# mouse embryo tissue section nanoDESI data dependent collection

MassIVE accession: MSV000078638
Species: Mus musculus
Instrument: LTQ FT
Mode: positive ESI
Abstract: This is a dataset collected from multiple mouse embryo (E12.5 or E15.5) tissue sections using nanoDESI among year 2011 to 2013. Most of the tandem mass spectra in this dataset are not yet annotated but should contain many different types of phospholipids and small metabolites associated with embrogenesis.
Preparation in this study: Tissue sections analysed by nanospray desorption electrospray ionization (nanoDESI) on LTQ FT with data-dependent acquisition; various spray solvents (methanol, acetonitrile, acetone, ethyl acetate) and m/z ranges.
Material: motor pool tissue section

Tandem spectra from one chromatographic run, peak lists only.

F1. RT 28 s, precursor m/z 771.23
m/z INTENSITY
711.3659 999
712.4980 364
647.6265 201
646.7567 79
486.3317 68
485.2803 60
587.4817 54
673.8621 44
727.6538 33
728.4446 32
465.4046 31
588.4606 29
624.4054 29
487.4203 24
464.5553 23
713.2655 20
566.3503 18
460.2900 17

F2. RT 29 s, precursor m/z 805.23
m/z INTENSITY
745.5214 999
746.5559 415
621.5308 153
622.6061 81
380.4139 31
762.1893 30
522.0399 30
722.3479 29
672.0776 24
747.7209 21
717.8495 20
657.2065 20
681.7151 17
665.7612 16
733.3059 16
465.4325 13
500.5979 11
548.6171 10

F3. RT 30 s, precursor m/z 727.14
m/z INTENSITY
666.5286 999
667.3712 715
601.7078 681
542.6822 331
669.3151 186
489.1996 181
603.7091 151
543.5913 138
668.3217 135
696.6298 109
487.0272 89
616.1689 89
629.6348 65
579.7490 54
627.6415 29
443.1497 24

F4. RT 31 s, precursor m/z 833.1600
m/z INTENSITY
773.3871 999
774.5691 548
649.5742 383
650.7101 124
437.3081 55
548.0964 44
787.6224 43
628.5899 39
699.6741 33
341.2122 30
775.2051 28
687.6439 27
814.2076 26
552.0610 24
554.5929 23
508.3951 18
606.4433 17
578.4364 17

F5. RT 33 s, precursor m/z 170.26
m/z INTENSITY
150.9825 999
153.1652 531
95.0567 488
81.0462 393
123.0764 184
128.0937 163
109.0719 161

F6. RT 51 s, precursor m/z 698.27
m/z INTENSITY
573.5375 999
574.5372 354
551.5906 274
572.5206 249
552.5367 87
599.5913 53
571.8370 51
550.5822 49
575.6062 44
415.3724 44
639.4216 37
638.3129 23
577.6582 17
441.3734 16
600.6229 16
640.3882 12

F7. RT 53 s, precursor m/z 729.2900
m/z INTENSITY
669.3570 999
670.4050 344
545.4274 156
546.4921 59
523.6385 44
671.4351 26
524.7219 18
604.5305 10

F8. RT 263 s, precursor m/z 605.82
m/z INTENSITY
547.3821 999
545.0798 469
546.6808 432
478.6585 410
545.6860 371
293.3451 353
563.3831 345
421.4985 327
323.2528 321
568.7703 296
493.3448 286
487.3459 283
462.5111 280
588.1722 278
414.4614 215
469.1655 213
391.1829 211
491.9751 209

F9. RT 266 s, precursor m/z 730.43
m/z INTENSITY
670.4471 999
671.5327 229
546.4274 159
669.5266 120
524.6879 40
545.5127 33
547.6013 33
686.3943 11
700.9079 11

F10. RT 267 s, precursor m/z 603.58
m/z INTENSITY
544.4438 999
545.3013 993
543.5093 760
546.5616 658
541.2754 564
529.8268 549
526.9739 490
305.2840 472
574.1633 456
528.0319 431
479.3402 395
491.2766 361
475.0142 360
542.7872 354
455.8663 330
474.2357 328
476.1149 321
528.7868 317

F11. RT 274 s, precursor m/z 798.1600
m/z INTENSITY
739.4883 999
737.4445 229
738.7189 158
615.5239 45
753.5583 21
755.5796 19
614.7377 17
754.5883 12
613.2577 12

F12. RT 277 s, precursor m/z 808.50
m/z INTENSITY
749.5466 999
625.5476 294
748.7716 293
750.6052 150
624.7488 80
626.6309 59
764.4658 49
765.4569 46
552.4109 40
747.7749 38
720.5532 26
766.4545 24
526.4762 21
603.7076 21
721.5654 20
480.4157 19
487.3823 15
553.4678 15

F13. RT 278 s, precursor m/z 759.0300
m/z INTENSITY
698.4580 999
574.5295 124
697.5615 122
699.3601 40
552.5831 27
573.4871 22
700.4814 21

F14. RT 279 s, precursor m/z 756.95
m/z INTENSITY
697.4769 999
698.4550 330
696.6294 321
573.5662 203
574.6026 67
572.6904 51
695.6359 43
551.5722 43
500.4291 15
552.6525 13
571.7309 12
441.3189 11

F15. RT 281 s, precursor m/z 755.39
m/z INTENSITY
695.3501 999
696.4289 391
571.5453 215
572.5535 85
549.5295 20
550.5730 13
697.3860 10

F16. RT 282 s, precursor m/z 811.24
m/z INTENSITY
751.4525 999
750.4801 356
627.6313 214
752.4764 139
626.7755 97
767.5221 70
528.3881 55
766.4871 49
628.7280 36
463.4051 29
553.3379 29
506.3210 26
605.6649 21
768.6588 20
525.2849 18
625.6819 17
554.4486 17
552.3566 17

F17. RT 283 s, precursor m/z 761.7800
m/z INTENSITY
719.5145 999
701.3014 366
506.4511 346
441.2878 317
621.5168 296
478.3636 233
480.3362 217
717.4818 182
718.6154 163
702.4117 153
508.2758 150
599.4966 111
703.4097 80
639.2505 75
463.3464 68
619.3849 64
577.4623 64
524.3870 59

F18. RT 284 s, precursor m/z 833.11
m/z INTENSITY
773.5244 999
772.6804 663
774.4755 483
649.5983 340
650.6588 135
648.5766 89
771.7153 81
757.5300 53
756.4860 39
745.4922 36
788.5382 34
647.6976 20
755.5374 18
789.5237 17
758.6580 13
746.6019 12
689.4581 11
791.4657 10

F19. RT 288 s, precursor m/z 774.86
m/z INTENSITY
714.3463 999
715.3958 406
731.5460 147
730.6694 80
716.4723 62
649.5016 46
732.6122 44
590.3766 31
650.6141 26
651.7131 25
591.3693 17
729.8729 11

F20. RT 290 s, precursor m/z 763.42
m/z INTENSITY
719.4535 999
506.2854 377
480.2917 268
621.5032 239
441.2839 212
720.4730 203
415.3828 145
507.3098 84
478.3289 77
463.3539 59
703.5523 59
413.3089 51
639.3726 39
402.2108 39
481.2983 32
437.3018 31
327.2278 30
497.2488 28

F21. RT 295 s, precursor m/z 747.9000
m/z INTENSITY
649.4476 999
463.2525 970
703.4910 933
704.4834 894
705.6472 815
623.4987 483
650.5419 390
687.3761 364
465.3665 281
464.3272 278
622.5536 270
624.5823 219
688.4888 200
689.5446 157
730.3588 119
386.2596 97
600.9591 95
606.5132 69

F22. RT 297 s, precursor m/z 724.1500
m/z INTENSITY
599.5056 999
600.4629 418
577.5829 142
681.5529 106
598.7065 106
578.5175 79
664.4021 38
665.3835 35
441.2914 27
415.3214 23
576.9687 21
680.4362 16
467.3248 14
625.6392 13
679.2077 12
372.1083 11
374.0822 11
596.1248 11

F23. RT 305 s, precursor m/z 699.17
m/z INTENSITY
573.5103 999
574.5158 379
551.5715 301
552.5781 132
415.3004 83
639.4539 82
575.5571 77
572.8922 76
599.5355 54
655.4196 52
441.2895 34
600.5801 27
638.6024 26
640.5513 19
553.5516 18
416.4108 15
577.5651 14
656.4795 14

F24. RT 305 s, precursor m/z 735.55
m/z INTENSITY
691.4478 999
478.3080 755
675.3098 690
480.3466 634
479.3448 540
415.3502 426
611.6562 401
716.3657 368
496.4350 288
610.3032 285
413.4531 271
437.2192 269
693.6721 254
717.2191 219
450.2809 210
589.1072 186
678.1580 180
676.4646 179

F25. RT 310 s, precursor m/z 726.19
m/z INTENSITY
600.5591 999
666.4525 621
601.5269 548
681.4436 207
599.8594 204
578.4664 190
665.4132 95
542.6564 57
682.4792 54
579.7712 52
627.6270 39
667.2731 35
612.9709 27
442.4066 27
602.5854 25
707.5635 25
441.3762 24
415.3351 22

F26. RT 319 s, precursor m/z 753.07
m/z INTENSITY
693.4597 999
627.5532 495
692.6937 352
569.5981 229
496.3285 162
708.6481 138
628.5900 111
709.6146 105
568.6593 44
605.6094 41
694.6688 39
733.9321 36
588.7905 36
589.8989 29
497.5240 26
625.5035 22
470.3172 21
665.5599 21

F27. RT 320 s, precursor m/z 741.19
m/z INTENSITY
616.6222 999
697.5734 883
682.3780 811
617.6653 760
681.4863 592
698.7551 476
666.1829 418
388.0928 329
437.3287 301
557.2950 290
694.9453 282
391.1865 227
595.2813 218
612.0287 210
615.5100 205
579.1376 191
506.3087 188
502.4068 185

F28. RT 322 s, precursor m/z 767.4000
m/z INTENSITY
707.4974 999
725.3665 825
723.7035 794
642.3691 464
709.5265 423
510.3414 418
723.0909 390
512.3934 244
722.1453 229
625.6105 225
643.7061 189
720.2786 185
509.6003 144
491.7595 140
538.5385 128
748.3944 123
706.5143 122
485.1441 115

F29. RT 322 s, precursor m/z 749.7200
m/z INTENSITY
625.4720 999
464.4570 507
705.4664 413
496.3096 314
463.4273 302
689.4302 300
603.2754 292
626.5397 280
624.4491 260
706.6088 175
650.6875 172
588.8167 138
732.4110 122
466.5692 84
493.0851 80
731.2706 79
709.6478 72
721.6505 69

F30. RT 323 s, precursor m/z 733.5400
m/z INTENSITY
675.5256 999
691.3138 799
478.4124 593
674.4681 407
673.1722 205
635.7540 197
716.3962 178
364.0436 170
714.7068 167
571.0845 154
496.3718 150
570.1213 133
480.4119 121
604.2008 121
701.5914 113
435.2887 112
456.3701 105
413.2449 104

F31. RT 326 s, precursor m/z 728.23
m/z INTENSITY
669.4677 999
545.5057 201
668.8471 148
523.5388 45
667.6001 27
603.5704 11

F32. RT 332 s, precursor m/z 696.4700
m/z INTENSITY
571.5165 999
573.5350 896
572.6846 490
551.5215 292
549.4965 155
550.5132 76
415.4872 59
637.1897 36
441.4314 31
599.5234 30
413.3724 25
638.1685 22
653.4247 19
548.0297 19
584.1486 15
439.3184 15
610.4258 14
651.1422 14

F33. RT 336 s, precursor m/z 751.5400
m/z INTENSITY
627.6710 999
691.4321 855
626.6201 676
692.5312 594
707.4661 486
605.0460 261
732.7098 225
708.4980 169
567.4441 158
494.2945 158
663.3336 134
568.5555 119
605.7180 110
733.7579 110
690.6071 103
496.4514 100
639.0103 85
637.9319 82

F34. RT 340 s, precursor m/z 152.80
m/z INTENSITY
135.0116 999
125.1488 705
136.1613 543
110.9630 513
92.9619 320
121.9834 273
63.9117 195
95.0369 158
133.9500 144
82.0198 88
91.0316 77
96.9615 63
91.9794 61
86.0880 48
124.0712 45
72.0920 42
121.0444 40
120.1127 40

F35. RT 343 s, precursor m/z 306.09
m/z INTENSITY
287.2283 999
277.0566 942
289.1583 857
288.0696 617
174.0708 395
180.0007 324
193.1886 243
159.9477 227
262.0501 215
244.1315 187
169.8959 176
215.0246 157
194.0278 140
174.9852 131
157.9500 126
195.9856 106
214.0307 86
245.9366 85

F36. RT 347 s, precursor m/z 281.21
m/z INTENSITY
221.0195 999
103.9936 676
169.9598 247
223.0240 53
134.9394 43
264.1220 43
265.1518 37
134.0165 30
214.0957 25
251.9752 21
221.9843 14
262.0070 13
237.9443 12
150.1360 12
85.9532 11
224.0199 10

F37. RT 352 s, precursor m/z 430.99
m/z INTENSITY
402.1780 999
180.9021 297
403.2635 275
413.1774 213
412.0110 210
372.1655 155
254.9939 146
326.2808 121
387.2398 99
319.1629 87
318.2273 85
340.0363 71
295.0839 70
305.2859 69
371.1382 66
311.3077 65
358.1065 63
272.9918 59

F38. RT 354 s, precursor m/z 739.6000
m/z INTENSITY
615.5408 999
679.4438 425
695.3726 371
614.9355 268
680.4934 174
721.6582 144
696.1870 125
720.6277 100
614.0012 92
681.2902 91
593.1143 89
577.5038 79
388.2009 78
694.2614 76
662.8232 69
598.3786 67
555.5793 62
435.3320 61

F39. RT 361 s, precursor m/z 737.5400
m/z INTENSITY
695.5603 999
679.5585 413
613.6284 400
597.5779 290
614.5056 226
694.6101 207
693.6926 142
678.3657 139
720.5114 92
719.7175 86
414.9486 82
663.9479 75
575.5565 75
555.4493 74
574.2509 67
365.4109 64
615.5666 64
651.1332 56

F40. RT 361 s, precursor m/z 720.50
m/z INTENSITY
597.6006 999
463.4163 535
660.4285 521
437.4218 378
676.5947 316
595.5760 249
557.1798 247
661.6718 186
645.9979 170
467.5076 151
555.7216 133
528.2866 131
464.5234 130
673.7704 119
575.2493 119
621.2944 111
700.9425 110
687.0028 103

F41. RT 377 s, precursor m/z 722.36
m/z INTENSITY
597.5230 999
599.5396 599
598.5279 349
575.4761 101
577.7117 87
437.3370 76
661.2614 76
677.5796 71
663.2585 65
596.3725 64
464.3345 50
576.5844 48
438.3882 42
703.2107 39
465.3051 39
704.6447 38
463.3344 37
678.6279 30

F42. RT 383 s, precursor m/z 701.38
m/z INTENSITY
641.3544 999
643.3499 363
642.3958 356
517.4598 156
575.4960 152
576.4520 140
577.3961 118
682.2383 108
683.2388 102
518.4749 97
519.3955 87
553.3688 85
555.1599 76
684.2772 74
657.8031 68
554.1506 47
589.0106 43
640.0813 43

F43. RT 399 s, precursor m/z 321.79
m/z INTENSITY
303.1904 999
277.1207 707
304.1009 493
262.0454 459
195.0451 459
261.3058 401
286.2890 387
191.0934 377
275.7556 350
151.0261 315
260.1358 290
253.1533 280
215.2651 251
206.0545 250
236.1358 247
151.9067 232
248.2882 219
305.8631 218

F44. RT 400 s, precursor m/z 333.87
m/z INTENSITY
186.0347 999
305.2068 734
261.0268 706
202.0097 482
316.1890 427
244.0816 284
207.9849 279
136.1476 230
176.0057 201
275.0948 196
214.1753 177
277.2106 169
241.1892 161
290.9513 160
286.8547 159
261.9688 158
266.1166 153
151.1564 127

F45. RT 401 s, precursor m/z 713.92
m/z INTENSITY
655.3860 999
694.4997 422
437.2141 411
459.3408 327
588.5808 322
589.6277 314
567.0365 270
568.1219 265
696.0273 251
654.4749 245
668.7408 228
428.3036 201
463.3155 180
653.4572 177
638.8941 156
521.6449 154
587.7602 148
439.7873 148

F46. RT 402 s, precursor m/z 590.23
m/z INTENSITY
544.2733 999
545.2520 301
531.2289 226
529.3391 222
503.3318 117
572.9888 108
530.3232 106
479.3265 103
474.8047 101
546.9811 99
522.3483 94
532.1344 86
572.0949 72
318.0208 68
463.3905 68
465.4817 65
480.3544 64
461.1106 59

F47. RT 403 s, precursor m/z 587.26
m/z INTENSITY
527.3173 999
528.2512 453
568.1769 371
525.2686 364
463.3853 333
526.2081 268
462.4558 246
569.2955 234
541.1205 204
529.1432 176
518.3408 162
542.0653 150
540.0441 145
457.9813 133
543.1271 128
570.3306 124
464.3361 107
403.4019 104

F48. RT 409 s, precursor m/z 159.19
m/z INTENSITY
101.0512 999
59.9562 894
129.9839 296
114.0412 265
89.0220 145
54.0542 75
82.9675 71
82.0579 61
102.0664 58
116.0847 55
54.9540 32
141.1681 23
57.0590 21
85.9936 21
131.0205 20
84.1102 20
102.9011 17
142.1469 17

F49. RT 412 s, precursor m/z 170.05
m/z INTENSITY
151.1186 999
123.0348 443
152.0282 243
109.0213 142
133.1395 91
113.0000 81
107.0537 70
111.1416 51
126.9337 48
95.0971 45
70.9354 42
124.8979 35
91.0245 35
60.0322 30
124.0949 27
112.1098 22
88.0621 18
69.9291 17

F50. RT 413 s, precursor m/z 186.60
m/z INTENSITY
168.9888 999
155.1151 140
151.1800 79
131.1147 72
145.0516 49
123.0642 29
127.1304 26
113.1396 16
159.0542 16
82.9800 15
94.8811 12
158.0783 12
169.8386 12
99.1245 10
157.0012 10
85.1147 10

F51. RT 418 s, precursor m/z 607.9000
m/z INTENSITY
590.2841 999
547.7485 989
549.4277 974
465.3151 877
415.3672 763
479.8795 710
523.1960 694
521.6321 670
548.5442 632
533.9913 631
562.5779 596
510.0499 595
563.2870 535
591.1737 530
408.1964 408
352.1741 393
559.6417 389
433.2260 381

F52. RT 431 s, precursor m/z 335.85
m/z INTENSITY
268.0919 999
291.1722 922
293.0261 835
208.1047 796
318.0683 789
291.9979 645
319.1748 554
317.2570 548
187.9318 456
186.9755 448
224.0229 439
210.0878 437
207.1169 409
266.9981 375
277.1583 370
164.9214 355
289.1306 340
255.1100 321

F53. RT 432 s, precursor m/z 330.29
m/z INTENSITY
176.0779 999
287.2072 512
311.2067 504
313.1376 393
196.8718 345
285.2259 315
192.0946 300
286.1604 247
260.9855 242
312.1311 239
270.9681 239
288.9229 236
283.0850 224
206.2599 202
187.0115 202
261.9861 194
284.1831 192
170.1024 191

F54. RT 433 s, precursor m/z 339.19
m/z INTENSITY
281.1643 999
210.8981 794
322.2684 780
321.3060 760
320.2025 587
280.1854 568
192.0064 534
213.1193 501
270.9592 427
295.1249 412
193.0555 386
298.0588 341
312.2091 293
220.2191 292
191.1502 280
214.0010 274
222.2092 261
242.1043 257

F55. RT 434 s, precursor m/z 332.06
m/z INTENSITY
212.0046 999
186.0053 906
181.0065 286
313.3029 262
314.2270 222
184.1924 163
170.0101 141
206.1664 132
186.9825 129
190.9355 112
289.0485 111
263.0636 107
165.0942 99
192.0792 99
315.1058 97
196.0642 97
261.0999 89
288.0237 85

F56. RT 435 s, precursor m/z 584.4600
m/z INTENSITY
566.2406 999
461.4281 665
525.1865 587
459.3708 552
565.4227 547
541.0231 323
524.2434 315
567.2576 292
538.3956 275
523.4434 271
539.3149 262
394.0393 251
437.1859 227
540.0002 203
526.2715 186
460.4189 166
537.4218 164
516.0150 163

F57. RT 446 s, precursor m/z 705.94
m/z INTENSITY
645.3430 999
647.3677 351
646.5115 328
688.7169 276
687.9294 262
686.5382 226
687.1996 226
663.0549 211
558.1562 203
580.9186 198
581.9175 157
661.2961 154
603.4874 152
648.2133 148
559.0358 145
660.3363 143
602.5134 134
594.0903 132

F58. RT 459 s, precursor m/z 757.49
m/z INTENSITY
697.3707 999
698.4338 372
573.4786 175
574.6304 61
551.4672 34
699.5220 17
500.3894 12
552.4948 11

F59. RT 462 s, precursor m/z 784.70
m/z INTENSITY
724.4962 999
725.4587 465
600.5899 190
723.5623 116
601.5998 92
726.5648 57
599.7263 48
578.5736 18
528.4314 16
579.6210 15
501.3592 15
602.5594 14
500.5726 12
661.6444 11

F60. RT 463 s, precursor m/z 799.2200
m/z INTENSITY
739.5098 999
740.4968 478
738.8922 378
615.3029 73
513.3138 35
675.5568 33
616.6272 26
755.6326 18
615.9693 17
515.3851 16
673.5701 16
781.2903 14
754.7538 13
465.3900 13
674.5836 11
544.6649 11

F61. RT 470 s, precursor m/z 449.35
m/z INTENSITY
402.1397 999
391.1219 962
390.1350 782
337.2602 758
388.3566 704
404.2182 602
432.1248 488
431.4757 470
417.4782 438
349.2026 399
251.9688 338
199.0272 315
222.2168 281
389.1338 273
280.2218 270
419.3364 251
257.0374 234
401.2505 145

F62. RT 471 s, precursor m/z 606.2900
m/z INTENSITY
547.3186 999
561.4634 820
559.7343 770
589.3229 745
545.6176 734
548.3364 711
460.4050 602
526.7363 575
464.1715 430
546.3113 430
588.2722 424
265.3143 413
534.1420 377
457.3158 369
463.2830 369
575.5049 363
535.0363 358
519.2795 350

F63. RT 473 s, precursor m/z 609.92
m/z INTENSITY
326.2362 999
473.3183 659
563.0648 607
465.3746 586
509.4940 509
202.1464 478
524.3624 473
406.0832 398
486.2546 383
551.5771 383
577.3506 364
512.7644 348
306.2183 348
477.2343 335
327.2787 331
463.5675 272
254.1119 259
591.4563 257

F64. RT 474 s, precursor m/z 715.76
m/z INTENSITY
657.4199 999
655.5226 811
656.4811 471
698.4708 165
533.3575 155
590.3510 151
658.3427 140
591.6506 132
697.5695 132
672.3669 128
461.2438 113
670.1321 101
437.3011 88
671.2301 83
569.0831 82
467.2072 78
629.6786 74
570.1177 71

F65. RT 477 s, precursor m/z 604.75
m/z INTENSITY
545.2574 999
587.0910 686
546.1232 652
544.2360 521
536.0955 431
537.0089 407
586.1118 397
493.1288 378
430.1905 365
547.0430 327
492.1516 308
489.0636 290
356.1208 272
561.0706 263
558.1904 240
559.1693 235
458.0485 215
477.0302 213

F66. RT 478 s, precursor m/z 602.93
m/z INTENSITY
556.3490 999
491.2761 308
543.2687 221
534.0583 214
541.2422 122
584.0095 109
584.8962 90
557.9185 85
463.4195 84
542.1694 73
489.3779 72
559.1899 61
455.0562 58
557.2828 57
528.1654 53
513.3886 52
478.4722 47
474.1319 46

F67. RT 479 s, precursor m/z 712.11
m/z INTENSITY
587.4214 999
588.4562 382
653.4268 359
652.4670 154
565.0833 153
651.5454 127
509.1553 115
597.0867 111
669.1145 97
644.0359 89
639.4904 88
585.0320 83
667.0522 77
668.2288 75
565.9834 74
599.0197 74
508.1534 66
583.9675 63

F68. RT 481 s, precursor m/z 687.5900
m/z INTENSITY
629.3498 999
627.3267 430
505.5147 214
628.3063 134
619.1024 51
576.1823 50
620.0707 50
504.5091 45
642.0800 44
668.8950 43
574.2348 40
541.0962 40
503.4022 38
540.1750 34
562.5209 33
539.1100 33
643.2069 31
559.0941 29

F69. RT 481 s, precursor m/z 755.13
m/z INTENSITY
695.5039 999
696.4622 350
571.4674 266
694.8076 150
572.5149 97
549.6350 28
550.6597 11

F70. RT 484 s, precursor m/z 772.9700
m/z INTENSITY
714.4330 999
712.4471 896
713.4531 478
649.5800 173
728.5393 163
711.5269 149
647.5481 133
487.2255 117
730.5717 92
729.5248 61
588.4388 58
648.7239 57
590.4645 55
673.6174 43
727.7743 36
465.3599 31
486.3539 28
489.4403 27

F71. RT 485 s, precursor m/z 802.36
m/z INTENSITY
742.3976 999
758.5812 229
741.3163 128
545.3380 90
677.6559 81
757.7474 72
743.6644 61
544.3005 57
759.5549 56
618.4529 50
496.2677 49
546.3922 37
497.5033 32
517.2787 27
714.5198 25
678.6593 20
743.0482 18
660.4032 14

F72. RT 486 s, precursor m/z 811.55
m/z INTENSITY
751.5055 999
752.4731 383
528.2903 232
627.5762 216
750.8971 115
769.5052 108
628.5686 102
463.3983 94
767.4470 52
508.4858 50
506.4074 33
485.3092 30
605.6499 26
626.9478 24
529.3055 21
349.2711 17
443.5363 16
556.1832 16

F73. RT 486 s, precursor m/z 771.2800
m/z INTENSITY
711.4828 999
712.4357 355
710.7543 212
727.5371 82
587.4040 54
728.5244 35
726.7930 30
588.5048 24
647.6718 20
709.6959 15
646.9205 12
586.6376 11

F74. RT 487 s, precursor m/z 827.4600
m/z INTENSITY
767.4398 999
769.4265 411
768.4747 356
544.3932 300
645.5714 156
785.5793 124
741.6003 103
643.4574 74
783.3511 59
644.6372 47
543.7680 46
524.4039 41
545.2782 39
758.6263 37
784.5026 37
522.2477 36
463.5580 30
570.2637 24
